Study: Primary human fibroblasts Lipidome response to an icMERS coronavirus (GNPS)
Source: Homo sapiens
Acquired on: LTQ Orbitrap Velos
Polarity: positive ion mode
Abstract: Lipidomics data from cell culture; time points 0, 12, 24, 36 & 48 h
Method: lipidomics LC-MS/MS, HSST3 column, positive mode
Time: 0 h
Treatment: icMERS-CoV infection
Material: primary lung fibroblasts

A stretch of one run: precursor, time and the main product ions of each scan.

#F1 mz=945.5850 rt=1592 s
[(255.189, 32%) / (302.293, 17%) / (505.143, 32%) / (507.374, 19%) / (508.453, 19%) / (641.189, 28%) / (645.961, 24%) / (659.440, 25%) / (662.554, 18%) / (677.495, 19%) / (727.981, 22%) / (773.535, 19%) / (787.765, 16%) / (803.821, 19%) / (805.759, 16%) / (815.187, 19%) / (841.671, 20%) / (845.497, 61%) / (846.578, 31%) / (868.572, 17%) / (881.857, 27%) / (882.704, 30%) / (883.962, 17%) / (884.860, 32%) / (885.564, 19%) / (887.477, 19%) / (891.901, 22%) / (892.779, 57%) / (909.653, 33%) / (910.732, 30%) / (912.899, 42%) / (913.825, 47%) / (927.016, 27%) / (927.734, 82%) / (928.623, 100%) / (937.179, 17%)]

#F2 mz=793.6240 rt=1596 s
[(364.871, 14%) / (393.426, 14%) / (395.800, 14%) / (480.503, 12%) / (507.416, 13%) / (521.284, 13%) / (523.338, 25%) / (575.469, 13%) / (586.365, 16%) / (587.342, 12%) / (606.643, 59%) / (607.575, 13%) / (608.689, 94%) / (635.697, 21%) / (640.213, 17%) / (643.305, 12%) / (652.687, 13%) / (663.565, 16%) / (676.479, 15%) / (680.574, 14%) / (706.517, 15%) / (709.363, 23%) / (715.455, 15%) / (719.080, 14%) / (721.720, 22%) / (733.061, 20%) / (733.773, 33%) / (734.463, 15%) / (735.678, 40%) / (736.880, 24%) / (749.563, 22%) / (758.174, 26%) / (761.648, 28%) / (775.514, 100%) / (776.523, 76%) / (777.522, 14%)]

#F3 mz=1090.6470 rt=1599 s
[(241.136, 3%) / (255.163, 23%) / (287.106, 9%) / (301.111, 6%) / (373.167, 1%) / (387.288, 2%) / (427.251, 4%) / (441.332, 22%) / (455.360, 15%) / (473.263, 13%) / (487.262, 24%) / (501.258, 1%) / (569.426, 1%) / (573.319, 2%) / (613.433, 1%) / (615.415, 2%) / (627.457, 18%) / (641.483, 26%) / (673.376, 62%) / (674.365, 2%) / (687.509, 3%) / (701.410, 3%) / (755.508, 4%) / (759.448, 2%) / (769.524, 4%) / (773.542, 2%) / (801.469, 8%) / (813.579, 12%) / (827.570, 50%) / (828.488, 1%) / (873.484, 100%) / (874.194, 3%) / (941.734, 2%) / (955.596, 14%) / (1013.665, 32%) / (1055.652, 2%)]

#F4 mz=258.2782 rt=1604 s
[(90.084, 1%) / (133.114, 1%) / (155.111, 2%) / (185.066, 1%) / (186.099, 2%) / (197.229, 2%) / (198.215, 10%) / (199.232, 1%) / (200.219, 1%) / (201.169, 3%) / (203.221, 2%) / (212.154, 2%) / (213.155, 7%) / (216.217, 9%) / (223.054, 2%) / (226.240, 4%) / (230.279, 4%) / (240.222, 100%) / (241.199, 73%)]

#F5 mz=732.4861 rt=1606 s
[(184.070, 6%) / (201.165, 3%) / (255.277, 100%) / (315.215, 42%) / (315.928, 1%) / (401.243, 1%) / (443.287, 1%) / (455.401, 90%) / (456.438, 1%) / (476.284, 5%) / (514.432, 1%) / (515.378, 57%) / (565.477, 1%) / (583.403, 2%) / (619.679, 1%) / (655.505, 51%) / (656.134, 2%) / (674.512, 1%) / (713.640, 1%) / (714.678, 4%) / (715.538, 11%)]

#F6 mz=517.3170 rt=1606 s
[(95.087, 1%) / (109.101, 2%) / (123.117, 2%) / (149.059, 2%) / (153.137, 2%) / (155.117, 3%) / (170.140, 2%) / (171.149, 1%) / (251.046, 100%) / (258.810, 1%) / (293.169, 2%) / (311.289, 2%) / (371.650, 1%) / (377.186, 28%) / (377.788, 1%) / (391.202, 28%) / (418.342, 1%) / (487.360, 1%) / (499.160, 2%) / (500.124, 1%)]

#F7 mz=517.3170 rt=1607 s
[(155.128, 2%) / (251.013, 23%) / (258.259, 3%) / (293.248, 2%) / (297.216, 3%) / (311.290, 2%) / (315.240, 2%) / (327.249, 4%) / (332.269, 2%) / (349.414, 2%) / (355.324, 2%) / (356.331, 6%) / (367.274, 3%) / (377.205, 86%) / (377.995, 2%) / (391.214, 100%) / (405.345, 2%) / (429.296, 3%) / (441.288, 4%) / (444.461, 4%) / (456.514, 3%) / (457.431, 7%) / (458.482, 3%) / (459.464, 4%) / (461.401, 5%) / (472.542, 3%) / (473.421, 3%) / (476.575, 4%) / (481.571, 3%) / (482.506, 3%) / (485.419, 6%) / (487.547, 4%) / (498.526, 9%) / (499.446, 39%) / (500.407, 11%) / (508.977, 4%)]

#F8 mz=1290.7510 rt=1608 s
[(301.167, 17%) / (315.120, 10%) / (387.375, 7%) / (427.367, 22%) / (441.423, 47%) / (487.265, 16%) / (501.272, 29%) / (515.286, 8%) / (569.398, 3%) / (573.403, 4%) / (587.401, 6%) / (613.534, 10%) / (627.466, 49%) / (641.530, 31%) / (687.408, 50%) / (701.449, 32%) / (715.427, 3%) / (755.593, 8%) / (813.594, 34%) / (815.633, 4%) / (827.592, 73%) / (841.651, 14%) / (887.543, 100%) / (941.530, 4%) / (955.759, 10%) / (1013.137, 3%) / (1013.772, 49%) / (1015.120, 5%) / (1015.722, 13%) / (1027.717, 56%) / (1073.638, 77%) / (1141.888, 9%) / (1155.849, 8%) / (1213.787, 59%) / (1272.866, 3%) / (1273.982, 3%)]

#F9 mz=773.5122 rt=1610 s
[(184.118, 20%) / (227.264, 84%) / (241.199, 8%) / (309.289, 6%) / (398.229, 8%) / (433.325, 5%) / (487.240, 7%) / (488.401, 7%) / (489.292, 7%) / (573.410, 6%) / (589.791, 6%) / (627.551, 8%) / (643.698, 9%) / (647.533, 6%) / (659.608, 7%) / (660.592, 12%) / (661.592, 9%) / (669.478, 12%) / (674.024, 5%) / (675.712, 8%) / (693.509, 8%) / (697.532, 9%) / (698.601, 6%) / (699.552, 7%) / (708.863, 8%) / (712.489, 6%) / (713.499, 22%) / (714.501, 9%) / (715.571, 17%) / (729.739, 6%) / (738.713, 17%) / (741.611, 13%) / (755.509, 100%) / (756.452, 24%) / (757.403, 13%) / (765.150, 9%)]

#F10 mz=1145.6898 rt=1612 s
[(309.283, 100%) / (310.190, 30%) / (396.463, 34%) / (406.309, 23%) / (592.452, 21%) / (600.362, 40%) / (633.547, 39%) / (705.243, 33%) / (739.406, 20%) / (742.649, 26%) / (766.804, 24%) / (811.738, 22%) / (820.572, 28%) / (827.577, 24%) / (841.889, 36%) / (845.275, 34%) / (863.888, 27%) / (865.158, 21%) / (885.561, 37%) / (905.476, 79%) / (935.823, 32%) / (945.385, 28%) / (954.567, 25%) / (1003.857, 35%) / (1006.405, 31%) / (1017.422, 23%) / (1058.742, 44%) / (1060.495, 47%) / (1061.219, 23%) / (1065.078, 26%) / (1068.662, 25%) / (1086.434, 34%) / (1088.647, 24%) / (1114.019, 25%) / (1127.729, 41%) / (1128.498, 41%)]

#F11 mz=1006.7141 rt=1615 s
[(241.214, 18%) / (255.193, 14%) / (259.225, 22%) / (273.205, 43%) / (275.173, 13%) / (277.242, 100%) / (291.227, 69%) / (293.293, 14%) / (295.334, 74%) / (333.288, 33%) / (347.314, 13%) / (351.306, 52%) / (365.338, 15%) / (369.361, 17%) / (489.450, 27%) / (505.500, 17%) / (507.538, 13%) / (513.407, 19%) / (515.552, 37%) / (517.456, 17%) / (529.443, 21%) / (531.532, 24%) / (533.533, 25%) / (535.436, 30%) / (549.472, 25%) / (553.524, 16%) / (623.625, 23%) / (627.525, 48%) / (641.541, 70%) / (645.565, 49%) / (659.615, 49%) / (825.709, 13%) / (935.792, 18%) / (953.677, 19%) / (989.011, 18%) / (989.822, 45%)]

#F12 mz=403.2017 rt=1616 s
[(253.168, 1%) / (263.289, 1%) / (283.329, 2%) / (291.125, 6%) / (329.151, 6%) / (343.262, 2%) / (345.269, 2%) / (347.204, 100%) / (348.385, 2%) / (359.275, 2%) / (361.330, 2%) / (367.360, 1%) / (368.357, 1%) / (371.318, 1%) / (384.653, 3%) / (385.374, 16%) / (386.343, 3%)]

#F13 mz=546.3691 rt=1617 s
[(236.265, 2%) / (255.312, 2%) / (276.274, 3%) / (283.188, 2%) / (313.226, 2%) / (335.235, 2%) / (383.697, 2%) / (396.309, 3%) / (403.391, 4%) / (407.470, 4%) / (434.385, 3%) / (459.247, 12%) / (470.469, 3%) / (484.687, 2%) / (485.464, 3%) / (486.220, 4%) / (487.368, 16%) / (488.506, 8%) / (490.548, 2%) / (493.330, 2%) / (500.459, 3%) / (501.391, 3%) / (502.353, 3%) / (503.418, 3%) / (508.162, 3%) / (509.533, 2%) / (510.550, 10%) / (511.398, 10%) / (514.347, 6%) / (517.185, 3%) / (527.559, 14%) / (528.506, 57%) / (529.424, 100%) / (530.544, 2%) / (537.262, 6%) / (537.928, 5%)]

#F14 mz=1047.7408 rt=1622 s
[(283.349, 16%) / (291.162, 19%) / (312.284, 12%) / (427.171, 13%) / (625.473, 16%) / (685.629, 13%) / (695.611, 10%) / (701.704, 10%) / (717.568, 24%) / (730.574, 15%) / (774.577, 14%) / (802.472, 15%) / (805.899, 16%) / (807.755, 11%) / (841.565, 18%) / (848.671, 13%) / (861.501, 10%) / (884.284, 12%) / (888.066, 10%) / (892.575, 15%) / (899.642, 11%) / (930.585, 14%) / (941.203, 13%) / (962.437, 53%) / (987.853, 10%) / (988.753, 27%) / (989.867, 45%) / (1003.526, 15%) / (1005.957, 14%) / (1011.899, 100%) / (1012.947, 50%) / (1014.489, 23%) / (1015.549, 13%) / (1018.365, 16%) / (1029.770, 57%) / (1030.897, 17%)]

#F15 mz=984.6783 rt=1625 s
[(199.134, 18%) / (227.186, 100%) / (228.191, 2%) / (255.250, 7%) / (271.263, 3%) / (283.248, 3%) / (310.346, 2%) / (331.253, 8%) / (337.409, 4%) / (359.342, 3%) / (375.428, 2%) / (459.409, 6%) / (469.743, 2%) / (481.403, 1%) / (487.454, 3%) / (503.485, 5%) / (513.353, 2%) / (531.462, 4%) / (547.404, 2%) / (635.494, 2%) / (663.515, 1%) / (741.681, 2%) / (769.729, 2%) / (856.896, 2%) / (900.613, 2%) / (911.831, 2%) / (914.493, 1%) / (923.871, 2%) / (932.989, 2%) / (935.947, 2%) / (949.790, 3%) / (952.679, 1%) / (965.825, 2%) / (966.724, 8%) / (967.761, 40%) / (968.733, 2%)]

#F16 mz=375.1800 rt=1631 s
[(118.057, 5%) / (120.059, 11%) / (179.038, 4%) / (189.118, 2%) / (193.088, 3%) / (203.127, 3%) / (207.063, 5%) / (221.084, 6%) / (226.146, 2%) / (227.112, 3%) / (229.051, 6%) / (231.185, 2%) / (235.093, 6%) / (245.178, 2%) / (249.140, 6%) / (254.056, 6%) / (256.167, 2%) / (258.270, 9%) / (259.210, 2%) / (263.147, 4%) / (273.272, 2%) / (277.197, 6%) / (291.257, 9%) / (301.254, 2%) / (305.201, 4%) / (312.301, 2%) / (317.351, 2%) / (319.146, 6%) / (329.357, 3%) / (333.284, 2%) / (339.292, 7%) / (340.218, 2%) / (347.206, 3%) / (356.358, 2%) / (357.294, 100%) / (358.181, 14%)]

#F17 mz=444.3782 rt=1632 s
[(177.099, 3%) / (185.202, 4%) / (188.124, 4%) / (221.147, 2%) / (233.205, 2%) / (263.131, 4%) / (302.272, 3%) / (311.358, 11%) / (312.244, 4%) / (318.314, 28%) / (328.238, 4%) / (359.237, 3%) / (360.307, 2%) / (367.274, 4%) / (369.326, 2%) / (370.338, 2%) / (372.340, 4%) / (381.321, 6%) / (384.466, 15%) / (386.342, 8%) / (387.221, 4%) / (388.347, 6%) / (399.320, 7%) / (402.305, 4%) / (403.279, 23%) / (408.200, 5%) / (409.311, 12%) / (412.347, 3%) / (414.342, 3%) / (415.488, 3%) / (416.370, 3%) / (421.151, 6%) / (426.348, 46%) / (427.264, 100%) / (429.228, 6%) / (435.873, 27%)]

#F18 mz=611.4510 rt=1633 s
[(133.086, 2%) / (149.044, 12%) / (150.043, 2%) / (156.138, 4%) / (167.055, 2%) / (199.132, 6%) / (213.148, 6%) / (221.084, 22%) / (222.084, 11%) / (225.043, 2%) / (239.094, 11%) / (240.095, 7%) / (266.997, 2%) / (281.051, 8%) / (282.050, 7%) / (285.009, 11%) / (286.009, 7%) / (299.061, 12%) / (300.061, 12%) / (309.278, 17%) / (311.294, 2%) / (312.297, 2%) / (344.974, 2%) / (345.977, 2%) / (355.069, 69%) / (356.069, 100%) / (371.100, 1%) / (372.100, 2%) / (374.079, 2%) / (400.984, 4%) / (401.983, 9%) / (415.035, 6%) / (416.036, 12%) / (418.994, 2%) / (419.994, 4%) / (490.054, 6%)]

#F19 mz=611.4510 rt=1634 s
[(213.209, 1%) / (221.109, 2%) / (222.097, 2%) / (268.005, 1%) / (281.081, 3%) / (282.068, 2%) / (309.376, 1%) / (355.103, 35%) / (356.104, 51%) / (357.160, 8%) / (371.230, 2%) / (372.146, 3%) / (526.345, 1%) / (535.444, 1%) / (551.312, 1%) / (553.616, 4%) / (571.003, 2%) / (578.196, 3%) / (579.466, 4%) / (586.947, 2%) / (587.557, 2%) / (593.469, 7%) / (594.526, 100%) / (595.604, 6%)]

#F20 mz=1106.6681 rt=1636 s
[(255.198, 47%) / (256.261, 20%) / (301.200, 22%) / (441.444, 16%) / (442.450, 16%) / (443.404, 13%) / (455.465, 27%) / (456.443, 21%) / (457.429, 17%) / (487.251, 21%) / (488.399, 19%) / (489.423, 10%) / (501.352, 14%) / (502.375, 15%) / (503.377, 12%) / (627.499, 9%) / (628.558, 9%) / (641.757, 13%) / (642.577, 34%) / (643.549, 33%) / (656.593, 10%) / (687.540, 21%) / (688.431, 47%) / (689.450, 52%) / (816.566, 8%) / (828.740, 18%) / (829.699, 37%) / (842.704, 26%) / (843.673, 53%) / (887.560, 15%) / (888.649, 50%) / (889.595, 100%) / (957.768, 9%) / (971.763, 18%) / (1029.802, 73%) / (1106.653, 35%)]

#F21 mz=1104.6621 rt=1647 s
[(241.183, 4%) / (255.259, 32%) / (287.168, 8%) / (301.136, 18%) / (315.188, 2%) / (387.249, 4%) / (401.170, 3%) / (441.345, 20%) / (455.384, 42%) / (487.272, 35%) / (501.279, 18%) / (515.357, 1%) / (569.454, 2%) / (573.335, 2%) / (583.495, 2%) / (587.404, 4%) / (615.252, 2%) / (627.423, 11%) / (641.484, 44%) / (655.443, 15%) / (687.412, 85%) / (688.310, 2%) / (755.533, 1%) / (769.568, 6%) / (773.464, 2%) / (783.688, 2%) / (815.558, 8%) / (827.640, 28%) / (840.477, 1%) / (841.630, 46%) / (887.539, 100%) / (888.355, 1%) / (955.648, 5%) / (969.740, 16%) / (1027.729, 39%) / (1087.694, 2%)]

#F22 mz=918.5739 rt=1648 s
[(201.097, 1%) / (241.175, 2%) / (255.191, 30%) / (301.102, 25%) / (301.748, 1%) / (315.152, 3%) / (387.272, 1%) / (401.280, 1%) / (441.300, 8%) / (455.369, 43%) / (501.313, 55%) / (515.249, 1%) / (557.375, 1%) / (571.478, 1%) / (583.472, 2%) / (629.361, 3%) / (641.452, 27%) / (655.488, 35%) / (656.168, 1%) / (701.438, 100%) / (702.455, 2%) / (757.468, 3%) / (769.539, 4%) / (783.582, 7%) / (831.730, 1%) / (841.595, 37%) / (900.538, 1%) / (901.693, 3%)]

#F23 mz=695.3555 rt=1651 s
[(309.324, 9%) / (410.859, 12%) / (425.222, 11%) / (438.451, 8%) / (449.418, 8%) / (451.459, 10%) / (475.257, 9%) / (491.395, 15%) / (511.390, 9%) / (521.562, 8%) / (555.538, 8%) / (563.487, 11%) / (565.524, 11%) / (566.665, 8%) / (594.508, 68%) / (596.595, 11%) / (597.524, 16%) / (605.428, 10%) / (610.326, 11%) / (619.486, 14%) / (621.531, 17%) / (634.897, 12%) / (635.588, 39%) / (636.551, 17%) / (637.450, 58%) / (639.539, 16%) / (649.558, 8%) / (650.701, 8%) / (659.652, 14%) / (660.569, 9%) / (663.608, 19%) / (667.639, 8%) / (668.496, 8%) / (676.707, 51%) / (677.512, 100%) / (678.597, 46%)]

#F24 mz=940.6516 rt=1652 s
[(199.125, 43%) / (227.142, 100%) / (227.932, 3%) / (243.203, 2%) / (255.214, 3%) / (271.181, 2%) / (315.220, 2%) / (331.231, 3%) / (337.373, 2%) / (339.984, 5%) / (359.350, 2%) / (441.318, 2%) / (443.342, 2%) / (459.292, 2%) / (487.325, 6%) / (503.319, 4%) / (531.402, 3%) / (566.182, 40%) / (567.230, 5%) / (584.138, 3%) / (642.607, 2%) / (657.532, 2%) / (663.545, 2%) / (709.267, 2%) / (722.418, 3%) / (723.434, 4%) / (739.019, 3%) / (802.219, 2%) / (809.128, 5%) / (832.026, 5%) / (863.648, 3%) / (882.623, 2%) / (922.648, 7%) / (923.670, 32%) / (924.318, 2%) / (940.649, 15%)]

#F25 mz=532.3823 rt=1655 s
[(269.285, 100%) / (287.170, 19%) / (419.304, 5%) / (420.384, 6%) / (455.369, 13%) / (476.361, 1%) / (513.685, 2%) / (514.608, 6%) / (515.402, 25%)]

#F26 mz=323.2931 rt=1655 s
[(95.085, 40%) / (97.101, 23%) / (109.065, 15%) / (109.101, 64%) / (111.080, 12%) / (111.117, 19%) / (113.059, 100%) / (121.101, 9%) / (123.080, 33%) / (123.116, 65%) / (125.096, 10%) / (125.132, 9%) / (127.075, 30%) / (135.116, 10%) / (137.096, 35%) / (137.132, 61%) / (141.091, 24%) / (151.111, 21%) / (151.148, 46%) / (155.106, 33%) / (165.127, 20%) / (165.163, 24%) / (169.122, 17%) / (179.142, 21%) / (179.179, 17%) / (183.137, 18%) / (193.158, 15%) / (193.195, 17%) / (197.153, 16%) / (207.174, 12%) / (207.210, 11%) / (221.189, 14%) / (239.200, 10%) / (277.288, 35%) / (305.283, 33%) / (323.292, 59%)]

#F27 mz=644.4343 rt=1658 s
[(187.133, 4%) / (227.121, 4%) / (241.205, 91%) / (255.209, 10%) / (373.201, 15%) / (427.282, 100%) / (427.886, 5%) / (441.334, 4%) / (445.414, 1%) / (532.425, 2%) / (553.401, 1%) / (555.529, 5%) / (572.058, 1%) / (573.376, 14%) / (626.722, 9%) / (627.499, 21%) / (632.812, 3%)]

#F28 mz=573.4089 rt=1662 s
[(253.261, 5%) / (291.299, 5%) / (309.321, 6%) / (369.343, 4%) / (371.369, 4%) / (377.431, 6%) / (387.221, 5%) / (425.325, 9%) / (426.387, 6%) / (427.453, 6%) / (441.408, 4%) / (443.205, 6%) / (457.500, 5%) / (460.502, 5%) / (461.426, 5%) / (473.529, 4%) / (479.507, 5%) / (497.562, 8%) / (499.474, 6%) / (501.446, 5%) / (509.718, 7%) / (513.382, 16%) / (514.627, 13%) / (515.377, 25%) / (517.286, 10%) / (527.403, 4%) / (529.532, 8%) / (537.540, 6%) / (538.553, 11%) / (541.571, 16%) / (549.114, 5%) / (554.508, 24%) / (555.525, 100%) / (556.505, 20%) / (557.579, 5%) / (564.991, 6%)]

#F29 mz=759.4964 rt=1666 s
[(101.059, 1%) / (103.038, 1%) / (125.000, 3%) / (149.044, 11%) / (150.043, 1%) / (167.055, 2%) / (184.073, 100%) / (185.076, 11%) / (187.096, 3%) / (221.084, 5%) / (222.083, 2%) / (223.061, 1%) / (225.042, 4%) / (227.200, 2%) / (239.094, 3%) / (240.094, 1%) / (241.143, 1%) / (255.230, 1%) / (281.050, 9%) / (282.050, 4%) / (285.007, 2%) / (299.061, 15%) / (300.061, 8%) / (309.278, 2%) / (341.016, 4%) / (342.017, 4%) / (344.974, 2%) / (345.977, 2%) / (355.068, 3%) / (356.071, 3%) / (359.027, 9%) / (360.027, 6%) / (415.035, 5%) / (416.036, 5%) / (429.089, 2%) / (430.089, 3%)]

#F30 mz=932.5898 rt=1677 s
[(201.084, 4%) / (255.187, 77%) / (311.293, 15%) / (315.122, 45%) / (385.331, 3%) / (401.267, 6%) / (443.316, 2%) / (455.332, 88%) / (456.196, 3%) / (515.313, 68%) / (529.307, 2%) / (583.471, 2%) / (585.511, 4%) / (601.445, 5%) / (643.398, 6%) / (655.483, 100%) / (656.443, 2%) / (685.530, 1%) / (689.452, 1%) / (690.413, 8%) / (691.439, 8%) / (715.399, 80%) / (716.344, 2%) / (771.593, 3%) / (783.468, 14%) / (785.451, 1%) / (802.388, 2%) / (834.739, 1%) / (854.319, 2%) / (855.602, 57%) / (914.785, 4%) / (915.648, 7%)]

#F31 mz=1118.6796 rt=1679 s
[(241.257, 8%) / (255.203, 57%) / (301.131, 16%) / (309.356, 10%) / (310.307, 7%) / (311.237, 3%) / (315.211, 17%) / (387.373, 7%) / (401.292, 5%) / (441.339, 25%) / (455.362, 62%) / (501.348, 39%) / (515.341, 28%) / (587.391, 9%) / (601.491, 3%) / (629.373, 9%) / (641.493, 52%) / (655.536, 49%) / (701.437, 100%) / (715.464, 7%) / (769.614, 6%) / (771.567, 8%) / (787.549, 3%) / (829.628, 11%) / (841.570, 87%) / (855.655, 21%) / (901.564, 92%) / (957.640, 6%) / (969.666, 8%) / (983.702, 8%) / (1041.784, 67%) / (1069.907, 8%) / (1074.921, 3%) / (1082.715, 3%) / (1101.600, 8%) / (1118.683, 78%)]

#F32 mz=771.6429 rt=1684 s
[(184.146, 14%) / (309.378, 10%) / (369.253, 9%) / (386.363, 15%) / (431.491, 9%) / (491.146, 10%) / (546.127, 9%) / (585.757, 10%) / (602.484, 9%) / (613.668, 10%) / (625.577, 10%) / (630.480, 17%) / (632.911, 12%) / (647.570, 9%) / (668.584, 13%) / (673.814, 26%) / (677.407, 9%) / (683.631, 13%) / (685.775, 24%) / (686.560, 10%) / (692.480, 9%) / (693.667, 13%) / (695.712, 12%) / (697.848, 10%) / (699.598, 16%) / (711.492, 21%) / (712.621, 20%) / (713.547, 23%) / (723.621, 13%) / (735.666, 24%) / (736.610, 9%) / (739.688, 26%) / (753.695, 100%) / (754.719, 48%) / (756.463, 15%) / (763.477, 9%)]

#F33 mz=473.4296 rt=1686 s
[(174.122, 82%) / (225.234, 5%) / (227.975, 4%) / (233.129, 4%) / (237.266, 8%) / (244.228, 4%) / (267.150, 4%) / (269.327, 4%) / (273.283, 7%) / (287.303, 16%) / (288.342, 4%) / (303.254, 9%) / (329.241, 4%) / (343.363, 4%) / (347.256, 6%) / (360.414, 8%) / (361.412, 4%) / (371.419, 5%) / (373.336, 4%) / (375.357, 5%) / (389.207, 3%) / (399.427, 4%) / (413.361, 17%) / (415.481, 13%) / (417.376, 27%) / (418.228, 4%) / (427.498, 5%) / (430.380, 6%) / (431.472, 6%) / (438.509, 7%) / (441.520, 6%) / (445.509, 5%) / (455.391, 100%) / (456.411, 42%) / (457.371, 5%) / (465.152, 4%)]

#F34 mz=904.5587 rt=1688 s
[(227.188, 1%) / (255.272, 2%) / (269.233, 57%) / (270.075, 2%) / (287.140, 26%) / (301.227, 1%) / (441.428, 2%) / (455.369, 63%) / (456.016, 3%) / (473.301, 64%) / (473.990, 3%) / (487.400, 1%) / (559.323, 1%) / (583.506, 1%) / (601.307, 9%) / (627.556, 2%) / (641.485, 100%) / (642.439, 2%) / (659.398, 96%) / (660.415, 2%) / (687.469, 3%) / (769.511, 16%) / (827.606, 55%) / (869.649, 9%) / (886.104, 1%) / (886.784, 3%) / (887.643, 6%)]

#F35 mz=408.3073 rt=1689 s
[(136.030, 5%) / (137.183, 3%) / (149.130, 3%) / (163.150, 4%) / (165.168, 4%) / (167.139, 3%) / (191.188, 4%) / (207.196, 3%) / (220.157, 24%) / (221.185, 83%) / (222.152, 26%) / (240.263, 4%) / (248.144, 4%) / (249.174, 32%) / (250.193, 60%) / (266.198, 45%) / (268.325, 4%) / (293.289, 4%) / (294.258, 18%) / (305.280, 3%) / (334.399, 10%) / (348.302, 6%) / (352.392, 8%) / (362.372, 66%) / (363.337, 10%) / (365.399, 3%) / (372.392, 10%) / (373.316, 6%) / (375.444, 2%) / (376.455, 9%) / (378.435, 2%) / (389.419, 29%) / (390.397, 100%) / (391.360, 33%) / (392.260, 3%)]

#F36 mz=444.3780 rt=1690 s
[(196.120, 2%) / (198.183, 3%) / (206.142, 13%) / (208.261, 6%) / (219.185, 2%) / (223.226, 23%) / (224.170, 19%) / (242.218, 3%) / (253.276, 8%) / (257.246, 12%) / (258.208, 8%) / (271.197, 2%) / (276.286, 2%) / (286.256, 5%) / (303.319, 3%) / (311.345, 20%) / (312.289, 3%) / (316.344, 3%) / (318.231, 8%) / (319.397, 6%) / (324.214, 3%) / (330.324, 7%) / (341.221, 11%) / (346.231, 3%) / (384.417, 9%) / (385.224, 2%) / (385.913, 5%) / (388.390, 38%) / (393.705, 4%) / (403.409, 7%) / (409.303, 22%) / (412.861, 2%) / (426.467, 100%) / (427.385, 44%) / (428.658, 3%) / (429.445, 3%)]

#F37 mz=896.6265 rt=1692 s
[(199.125, 60%) / (208.013, 1%) / (227.147, 100%) / (227.892, 2%) / (243.139, 2%) / (255.249, 3%) / (271.250, 1%) / (283.309, 1%) / (331.263, 1%) / (359.191, 4%) / (459.380, 4%) / (469.354, 2%) / (487.343, 4%) / (503.456, 2%) / (531.368, 3%) / (651.405, 1%) / (653.512, 1%) / (655.620, 2%) / (689.831, 2%) / (711.758, 3%) / (725.583, 1%) / (809.607, 4%) / (861.476, 7%) / (864.668, 1%) / (877.882, 2%) / (879.543, 36%)]

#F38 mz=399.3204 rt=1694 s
[(101.089, 3%) / (111.061, 3%) / (129.056, 6%) / (199.064, 17%) / (225.016, 2%) / (231.204, 2%) / (241.287, 2%) / (245.201, 3%) / (253.252, 2%) / (255.219, 38%) / (263.202, 5%) / (267.251, 2%) / (269.112, 4%) / (273.207, 10%) / (287.285, 5%) / (296.370, 2%) / (297.261, 3%) / (299.188, 100%) / (299.845, 6%) / (311.297, 5%) / (315.214, 4%) / (329.376, 3%) / (339.284, 5%) / (341.129, 3%) / (343.266, 19%) / (353.381, 6%) / (355.327, 2%) / (357.343, 5%) / (363.398, 5%) / (364.350, 2%) / (365.383, 3%) / (367.446, 2%) / (369.454, 2%) / (371.411, 7%) / (381.339, 54%) / (382.358, 22%)]

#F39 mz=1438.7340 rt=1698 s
[(325.307, 2%) / (567.316, 2%) / (569.447, 15%) / (609.380, 16%) / (611.265, 4%) / (743.601, 1%) / (763.514, 1%) / (835.574, 1%) / (853.608, 15%) / (893.614, 8%) / (895.620, 2%) / (1025.608, 2%) / (1043.834, 1%) / (1117.812, 2%) / (1135.655, 2%) / (1137.735, 30%) / (1177.610, 38%) / (1178.329, 1%) / (1272.033, 2%) / (1309.913, 4%) / (1341.368, 3%) / (1358.000, 1%) / (1420.807, 7%) / (1421.853, 100%) / (1422.923, 1%) / (1429.315, 1%)]

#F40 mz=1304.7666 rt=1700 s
[(301.209, 13%) / (315.284, 8%) / (441.327, 26%) / (455.383, 42%) / (487.361, 18%) / (501.364, 25%) / (515.485, 15%) / (573.421, 4%) / (587.453, 6%) / (601.703, 5%) / (627.522, 11%) / (641.499, 38%) / (655.555, 26%) / (687.421, 53%) / (701.450, 21%) / (827.572, 29%) / (829.556, 4%) / (841.697, 52%) / (855.729, 11%) / (887.552, 100%) / (888.180, 7%) / (955.611, 3%) / (969.821, 16%) / (973.741, 5%) / (983.648, 4%) / (1015.681, 13%) / (1027.231, 11%) / (1027.872, 29%) / (1041.757, 54%) / (1087.660, 96%) / (1088.701, 4%) / (1155.861, 12%) / (1169.927, 5%) / (1219.636, 4%) / (1227.952, 43%) / (1287.160, 4%)]
